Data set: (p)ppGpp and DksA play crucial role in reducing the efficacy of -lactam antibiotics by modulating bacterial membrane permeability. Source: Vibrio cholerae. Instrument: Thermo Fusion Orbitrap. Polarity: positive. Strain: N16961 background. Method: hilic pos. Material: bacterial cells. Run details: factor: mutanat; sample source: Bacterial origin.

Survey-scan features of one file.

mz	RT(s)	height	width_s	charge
454.6049	580	5.0e3	34	-
268.8314	582	9.8e3	62	-
532.5616	582	4.7e3	80	-
436.6471	582	4.4e3	16	-
355.0115	582	4.4e3	122	-
457.2716	583	4.6e3	28	-
74.0966	587	3.3e4	516	-
125.1074	587	5.6e3	103	-
394.7465	587	4.4e3	14	-
370.7199	587	4.4e3	28	-
94.9297	589	4.3e4	158	-
178.8734	590	3.3e4	362	-
310.7639	590	1.4e4	366	-
334.7903	590	7.2e3	284	-
408.7411	590	5.5e3	73	-
376.7880	590	5.2e3	392	-
328.7356	592	4.7e3	57	-
306.7873	592	4.5e3	11	-
182.0318	592	4.3e3	23	-
132.1020	596	9.3e3	76	-
408.7229	596	7.1e3	80	-
166.0518	596	5.0e3	12	-
608.6356	596	4.9e3	129	-
378.6809	596	4.9e3	209	-
482.6555	596	4.5e3	16	-
290.8004	598	1.5e4	410	-
366.7307	598	7.7e3	67	-
351.3299	598	4.8e3	27	-
288.7820	599	5.9e3	185	-
235.1904	599	4.5e3	57	-
382.6989	601	1.1e4	129	-
544.6558	601	5.7e3	241	-
398.6441	601	5.1e3	69	-
320.3161	601	5.1e3	21	-
456.6316	601	4.6e3	21	-
204.2264	601	4.6e3	16	-
114.0663	601	4.5e3	64	-
276.2533	603	8.6e3	25	-
398.6731	603	8.0e3	279	-
484.6529	603	7.1e3	62	-
214.8499	603	6.7e3	270	-
248.1856	605	4.6e3	50	-
610.6332	608	7.0e3	44	-
185.1536	608	5.2e3	183	-
243.2319	610	4.8e3	67	-
448.6762	610	4.3e3	37	-
289.1412	612	5.3e3	323	-
377.2630	612	5.1e3	30	-
195.1227	613	8.3e3	35	-
364.7330	613	8.2e3	69	-
584.6091	613	7.3e3	16	-
380.7070	613	5.5e3	51	-
684.5649	613	5.2e3	21	-
558.5855	613	4.7e3	131	-
251.9810	613	4.5e3	14	-
371.1014	613	4.3e3	73	-
179.1278	615	5.3e3	16	-
137.0459	615	4.6e3	78	-
232.8418	617	1.1e4	463	-
312.7615	617	4.9e3	43	-
195.1226	621	9.4e3	18	-
188.1758	624	1.1e4	106	-
175.1329	624	1.0e4	46	-
388.7201	626	6.2e3	64	-
75.0554	626	5.5e3	101	-
98.0714	626	4.9e3	96	-
102.0551	626	4.3e3	57	-
270.8849	629	5.0e3	32	-
248.2302	629	4.4e3	46	-
588.6512	631	4.5e3	35	-
227.2006	631	4.5e3	28	-
570.6796	633	6.7e3	62	-
450.7206	633	5.6e3	376	-
284.2948	635	7.3e3	207	-
421.3222	635	6.8e3	14	-
200.1281	638	4.9e3	220	-
408.7411	642	4.5e3	69	-
374.7438	644	5.4e3	289	-
136.0758	644	5.2e3	67	-
158.1733	647	1.2e4	28	-
374.6860	649	5.7e3	289	-
380.7070	651	5.7e3	21	-
460.6263	651	4.7e3	181	-
390.6600	651	4.6e3	11	-
482.6555	652	4.8e3	57	-
392.6517	654	5.5e3	46	-
484.5559	654	4.3e3	25	-
86.0602	656	5.2e3	138	-
306.7744	658	1.2e4	217	-
203.0811	658	1.1e4	43	-
299.2581	658	4.8e3	14	-
320.2796	658	4.8e3	7	-
345.0871	658	4.8e3	14	-
340.6856	658	4.7e3	62	-
350.7642	660	8.5e3	233	-
167.1067	660	4.9e3	75	-
534.7029	660	4.4e3	14	-
292.2201	661	8.8e3	39	-
221.1384	661	6.2e3	112	-
172.8514	661	6.2e3	89	-
251.9811	661	4.8e3	21	-
116.0530	661	4.5e3	18	-
152.1282	663	5.0e3	57	-
276.2534	665	9.0e3	39	-
169.1223	665	4.5e3	34	-
380.6724	665	4.5e3	46	-
125.1074	667	5.5e3	128	-
360.9781	667	5.3e3	71	-
472.5764	667	4.3e3	30	-
508.6791	668	5.7e3	229	-
582.6118	668	4.7e3	21	-
468.5818	670	6.3e3	66	-
392.6577	670	5.5e3	162	-
218.9433	670	5.2e3	43	-
315.2122	670	5.1e3	101	-
300.8117	670	4.7e3	69	-
85.1013	672	2.5e4	768	-
141.1638	672	1.9e4	754	-
362.7144	672	7.1e3	78	-
195.1228	675	8.0e3	57	-
610.6331	675	5.3e3	30	-
257.2476	677	1.0e4	154	-
294.2915	677	5.0e3	51	-
434.3128	681	4.6e3	11	-
134.0812	681	4.6e3	37	-
482.6554	681	4.4e3	32	-
176.0231	683	5.9e3	32	-
181.0285	684	4.7e4	268	-
560.6296	684	4.7e3	18	-
160.9014	686	6.5e4	500	-
392.2878	686	4.7e3	216	-
127.0867	686	4.6e3	32	-
562.6272	688	5.1e3	87	-
390.6599	688	4.6e3	50	-
360.7171	690	5.6e3	224	-
474.6030	690	4.6e3	80	-
308.7720	691	7.3e3	66	-
132.0656	695	6.7e3	144	-
486.5533	695	5.8e3	215	-
115.0885	695	5.6e3	43	-
136.0758	695	5.1e3	78	-
280.2759	695	5.0e3	94	-
316.8371	695	4.9e3	35	-
150.0267	695	4.7e3	34	-
94.9297	697	4.6e4	344	-
269.2476	697	5.5e3	67	-
179.1278	697	4.9e3	46	-
234.2428	697	4.6e3	101	-
364.3423	697	4.5e3	21	-
536.6034	697	4.3e3	19	-
380.7069	698	6.7e3	75	-
195.1227	700	6.8e3	21	-
213.2075	700	4.4e3	16	-
235.1904	700	4.3e3	39	-
570.6796	702	7.1e3	50	-
538.1627	702	4.6e3	89	-
127.0867	702	4.4e3	25	-
572.6772	704	6.2e3	135	-
484.5559	704	4.8e3	82	-
312.7615	706	5.0e3	55	-
456.6316	706	4.6e3	18	-
542.6114	707	4.4e3	53	-
158.9220	709	5.4e3	45	-
588.6513	709	5.2e3	23	-
158.9965	709	5.0e3	68	-
188.1281	709	5.0e3	13	-
382.7050	709	4.8e3	20	-
315.2121	711	4.6e3	27	-
299.2581	711	4.5e3	13	-
146.1652	713	8.7e3	176	-
434.7466	713	5.5e3	327	-
558.5855	713	4.8e3	142	-
454.6052	713	4.5e3	16	-
264.2534	715	1.8e4	722	-
482.6555	715	5.1e3	102	-
152.1282	715	4.8e3	36	-
116.0529	715	4.4e3	23	-
195.1225	716	6.5e3	13	-
262.9780	716	6.5e3	18	-
138.0663	720	4.8e3	23	-
310.8203	722	5.1e3	43	-
346.7405	722	4.6e3	60	-
560.6299	724	5.5e3	29	-
500.6270	724	5.0e3	34	-
406.7436	724	4.9e3	76	-
263.2493	725	9.0e3	80	-
270.8849	727	6.6e3	100	-
344.7431	727	4.8e3	73	-
137.1072	727	4.6e3	13	-
191.1278	727	4.3e3	23	-
276.2533	729	7.6e3	27	-
229.1435	729	4.4e3	45	-
231.1591	729	4.4e3	23	-
131.1180	731	1.3e4	380	-
114.0663	731	5.5e3	128	-
143.1067	732	4.7e3	57	-
536.6033	732	4.5e3	41	-
137.0459	734	5.2e3	64	-
134.0635	734	5.2e3	284	-
230.1751	734	4.5e3	27	-
294.2914	734	4.3e3	62	-
132.1496	736	5.4e3	55	-
360.7092	736	4.3e3	39	-
424.6968	738	6.3e3	289	-
351.3299	738	6.0e3	80	-
408.7410	738	4.8e3	52	-
134.0812	738	4.8e3	100	-
250.8079	743	1.5e4	741	-
596.7035	743	5.2e3	164	-
227.2006	745	6.0e3	121	-
248.2302	745	5.0e3	50	-
207.1744	748	5.5e3	105	-
408.6262	748	4.3e3	137	-
277.2653	750	2.4e4	667	-
406.7436	750	4.6e3	137	-
195.1226	752	8.5e3	18	-
394.3469	752	6.6e3	293	-
108.0809	752	5.3e3	57	-
598.7015	752	4.5e3	14	-
137.1074	752	4.3e3	21	-
314.7876	755	9.6e3	314	-
250.8653	759	9.2e3	523	-
157.1700	759	4.3e3	25	-
248.2302	761	5.0e3	19	-
114.0663	761	4.9e3	186	-
328.7356	763	5.5e3	181	-
195.1225	764	8.0e3	18	-
75.0554	764	5.1e3	112	-
115.0885	764	4.7e3	37	-
239.2006	764	4.6e3	30	-
586.6540	764	4.4e3	16	-
608.6356	764	4.4e3	53	-
118.0686	768	4.6e3	94	-
246.7896	768	4.6e3	176	-
538.1626	770	5.2e3	84	-
442.6549	770	4.5e3	84	-
266.8392	771	5.5e3	92	-
252.8055	775	6.9e3	217	-
299.2581	775	5.3e3	108	-
102.0551	775	4.8e3	119	-
263.2493	777	8.1e3	34	-
218.9432	777	4.7e3	9	-
684.5659	777	4.6e3	25	-
183.1016	777	4.4e3	50	-
175.1329	779	1.0e4	61	-
315.2122	779	4.8e3	146	-
544.6559	779	4.4e3	30	-
169.0374	780	5.5e3	89	-
262.9780	780	4.7e3	153	-
412.7648	780	4.6e3	21	-
127.0867	780	4.4e3	46	-
176.0930	782	5.2e3	164	-
123.0554	784	3.4e4	121	-
276.8316	784	6.4e3	183	-
129.1023	784	5.2e3	213	-
298.2207	784	4.4e3	12	-
236.8314	784	4.4e3	41	-
584.6091	786	4.6e3	36	-
98.0714	787	5.4e3	171	-
197.1536	787	5.1e3	101	-
151.1118	787	4.3e3	39	-
474.6031	787	4.3e3	66	-
243.2319	789	4.7e3	71	-
181.0285	791	4.7e4	82	-
141.0911	791	5.2e3	45	-
269.2476	791	4.5e3	45	-
158.9220	791	4.3e3	89	-
235.1904	793	4.6e3	99	-
195.1228	794	1.1e4	30	-
392.6517	794	4.6e3	96	-
532.5615	794	4.4e3	37	-
127.0867	794	4.3e3	37	-
247.2268	796	2.2e4	734	-
508.6791	796	4.6e3	61	-
204.2264	796	4.3e3	62	-
203.0811	798	2.3e4	13	-
203.0855	798	1.6e4	100	-
99.1170	798	9.4e3	433	-
125.1074	798	4.9e3	216	-
429.0890	798	4.4e3	39	-
112.0758	804	6.5e3	68	-
304.7480	804	6.4e3	513	-
178.0355	805	9.8e3	57	-
137.0459	805	4.9e3	80	-
288.7820	805	4.7e3	57	-
195.1225	807	8.5e3	16	-
294.2915	807	4.7e3	45	-
166.0518	807	4.6e3	78	-
355.0115	811	4.3e3	71	-
402.6680	812	6.2e3	62	-
181.0285	814	4.5e4	135	-
118.0945	814	7.2e3	311	-
276.2532	814	6.8e3	12	-
352.7618	816	5.4e3	103	-
380.7069	816	4.9e3	27	-
347.3157	816	4.6e3	28	-
408.7410	816	4.4e3	73	-
315.2532	816	4.3e3	18	-
562.6272	818	5.3e3	160	-
289.1412	818	4.8e3	195	-
252.9189	818	4.4e3	131	-
278.9556	820	8.2e3	61	-
186.1600	820	5.6e3	11	-
484.5559	820	5.0e3	53	-
378.6808	821	5.5e3	21	-
221.1384	821	5.4e3	378	-
572.6772	823	5.4e3	91	-
150.0267	823	5.1e3	153	-
306.2720	825	5.0e3	140	-
296.9276	825	4.9e3	50	-
320.2796	827	4.6e3	46	-
199.0390	828	1.3e4	451	-
231.2180	828	1.1e4	101	-
263.2493	828	9.3e3	76	-
243.2320	828	5.5e3	51	-
86.0602	828	5.2e3	75	-
310.8203	828	5.1e3	114	-
188.1281	830	5.0e3	9	-
195.1227	832	7.9e3	14	-
348.7591	832	4.5e3	50	-
160.0455	832	4.4e3	68	-
167.0485	832	4.3e3	114	-
345.0872	834	4.9e3	69	-
168.1230	834	4.6e3	92	-
484.0763	835	4.8e3	124	-
102.0551	835	4.4e3	34	-
175.1329	841	1.2e4	106	-
122.0894	841	6.9e3	149	-
611.1849	841	5.2e3	94	-
104.0788	843	6.0e3	176	-
280.2758	843	4.9e3	27	-
111.0805	843	4.9e3	113	-
236.8314	843	4.3e3	27	-
183.0615	844	9.3e3	122	-
143.0816	844	4.5e3	119	-
584.6092	846	4.7e3	34	-
195.1227	848	8.8e3	21	-
317.1151	848	7.4e3	14	-
326.8515	848	4.7e3	153	-
248.2302	848	4.7e3	39	-
248.7814	848	4.4e3	69	-
286.2378	850	7.6e3	106	-
214.8500	851	4.8e3	55	-
139.1482	853	1.3e4	452	-
508.6791	855	4.8e3	124	-
610.6332	857	6.2e3	84	-
356.7722	857	5.7e3	126	-
153.0910	857	4.6e3	51	-
351.3299	858	6.2e3	152	-
151.0965	860	1.3e4	420	-
284.7794	860	4.5e3	32	-
378.6809	860	4.3e3	28	-
195.1227	862	8.4e3	14	-
558.5854	862	5.3e3	35	-
188.1281	862	4.6e3	34	-
472.5766	862	4.4e3	44	-
125.0962	864	4.9e3	169	-
102.0551	864	4.6e3	21	-
239.2006	866	4.5e3	39	-
294.7899	866	4.3e3	83	-
196.9524	867	1.4e4	374	-
113.0710	867	5.8e3	37	-
611.1849	867	5.3e3	149	-
276.2533	869	7.8e3	30	-
572.6773	869	4.7e3	165	-
252.8628	869	4.4e3	34	-
87.0442	873	4.7e3	30	-
246.7896	873	4.4e3	81	-
141.0911	873	4.4e3	34	-
294.2914	874	6.5e3	39	-
392.6578	874	5.2e3	209	-
460.6264	874	4.9e3	220	-
263.2490	882	6.7e3	12	-
235.1904	883	4.4e3	90	-
195.1228	885	8.8e3	18	-
276.2533	889	7.8e3	23	-
200.1281	889	6.1e3	367	-
410.7203	889	5.8e3	32	-
334.8647	890	5.0e3	64	-
484.5560	890	4.6e3	34	-
204.2264	890	4.3e3	35	-
284.7793	890	4.3e3	12	-
137.0459	892	4.9e3	37	-
685.2032	892	4.3e3	23	-
408.7410	897	4.7e3	37	-
188.1281	897	4.6e3	39	-
150.0267	899	4.4e3	16	-
270.8105	901	5.9e3	80	-
167.0485	901	5.1e3	39	-
294.1782	901	4.5e3	16	-
372.8300	905	4.5e3	55	-
136.1050	906	1.2e4	55	-
123.0846	906	4.3e3	74	-
98.9190	912	5.0e3	145	-
272.2584	912	4.4e3	92	-
288.7819	913	4.5e3	74	-
225.1850	915	4.8e3	19	-
211.1693	915	4.6e3	69	-
134.0812	917	5.6e3	328	-
378.6810	917	4.4e3	74	-
